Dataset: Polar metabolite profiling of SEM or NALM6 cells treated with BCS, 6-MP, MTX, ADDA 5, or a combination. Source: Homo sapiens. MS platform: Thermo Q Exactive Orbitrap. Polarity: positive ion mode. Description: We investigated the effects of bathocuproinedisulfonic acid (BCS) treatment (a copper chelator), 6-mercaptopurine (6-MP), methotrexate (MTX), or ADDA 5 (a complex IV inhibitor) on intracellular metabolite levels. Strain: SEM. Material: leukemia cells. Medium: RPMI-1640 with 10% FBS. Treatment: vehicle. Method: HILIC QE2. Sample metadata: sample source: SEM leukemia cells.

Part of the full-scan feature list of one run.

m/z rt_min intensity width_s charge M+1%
128.953 17.70 1.6e6 12 - -
165.087 17.78 4.2e6 36 1 6
128.954 17.80 1.8e6 6 - -
128.954 18.09 2.5e6 17 - -
128.954 18.32 8.2e6 9 - -
130.958 18.65 2.9e6 12 - -
519.839 18.67 1.3e6 23 - -
804.758 18.69 2.0e6 23 - -
342.886 18.69 2.0e6 28 - -
128.948 18.72 3.7e6 15 - -
420.866 18.72 3.2e6 25 - -
128.957 18.72 2.7e6 30 - -
358.892 18.72 2.1e6 28 - -
212.936 18.72 1.5e6 29 - -
466.841 18.72 1.5e6 20 - -
826.738 18.72 1.4e6 22 - -
128.947 18.72 1.4e6 15 - -
634.819 18.72 1.4e6 19 - -
274.910 18.74 1.4e8 29 1 3
486.838 18.74 2.4e7 25 - -
552.811 18.74 2.1e7 25 1 7
424.864 18.74 1.1e7 26 1 5
402.882 18.74 9.9e6 29 1 6
592.802 18.74 9.0e6 25 1 7
530.829 18.74 7.0e6 25 1 7
614.809 18.74 6.1e6 25 1 8
570.846 18.74 5.9e6 26 1 8
296.917 18.74 5.5e6 29 1 5
464.882 18.74 3.8e6 28 1 8
541.819 18.74 1.8e6 20 - -
884.792 18.74 1.6e6 25 - -
605.791 18.74 1.4e6 23 - -
234.917 18.77 1.3e8 32 1 3
340.881 18.77 9.3e7 29 1 4
446.846 18.77 4.3e7 26 1 5
168.946 18.77 3.6e7 33 - -
318.899 18.77 1.1e7 29 - -
508.846 18.77 7.7e6 25 1 6
592.828 18.77 6.2e6 26 1 10
486.864 18.77 5.4e6 25 1 9
654.828 18.77 5.2e6 26 - -
676.809 18.77 5.0e6 25 1 13
698.791 18.77 4.3e6 23 - -
632.846 18.77 3.6e6 23 - -
738.810 18.77 3.2e6 22 1 13
720.774 18.77 3.0e6 25 1 11
716.828 18.77 2.9e6 25 1 11
822.792 18.77 2.8e6 22 1 15
782.774 18.77 2.6e6 25 - -
548.865 18.77 2.5e6 25 1 13
760.791 18.77 2.3e6 22 1 11
800.810 18.77 2.0e6 22 1 11
128.953 18.79 4.7e8 33 1 1
380.874 18.79 6.0e7 28 1 4
658.773 18.79 8.7e6 23 1 8
314.902 18.79 6.3e6 29 - -
764.736 18.79 2.9e6 23 1 10
906.775 18.79 2.9e6 23 1 17
928.757 18.79 1.8e6 23 1 15
742.756 18.79 1.6e6 23 1 12
499.827 18.79 1.5e6 20 - -
208.938 18.81 7.1e6 33 - -
636.792 18.81 5.8e6 25 - -
698.764 18.81 3.2e6 23 - -
526.883 18.81 1.6e6 28 1 12
581.837 18.81 1.4e6 22 - -
487.842 18.81 1.3e6 25 - -
252.928 18.84 3.4e6 30 - -
128.949 18.84 3.1e6 17 - -
354.895 18.84 2.4e6 26 - -
990.757 18.84 1.5e6 25 - -
844.773 18.84 1.4e6 23 - -
128.960 18.86 1.7e6 30 - -
968.775 18.86 1.6e6 26 1 17
149.023 19.08 1.5e6 102 1 12
118.086 19.20 2.0e6 62 - -
74.096 19.20 1.2e6 56 - -
250.891 19.30 2.6e6 15 1 3
290.884 19.30 2.2e6 14 1 3
356.855 19.30 1.3e6 14 1 4
144.927 19.36 1.2e7 12 1 1
160.901 19.36 8.1e6 6 - -
306.858 19.38 1.3e6 12 1 3
266.865 19.41 1.6e6 15 - -
160.901 19.48 1.3e7 21 1 1
171.149 19.51 2.5e6 32 - -
282.839 19.51 1.5e6 37 - -
94.930 19.58 3.1e6 25 - -
176.875 19.61 9.2e6 25 1 1
298.813 19.61 1.4e6 28 - -
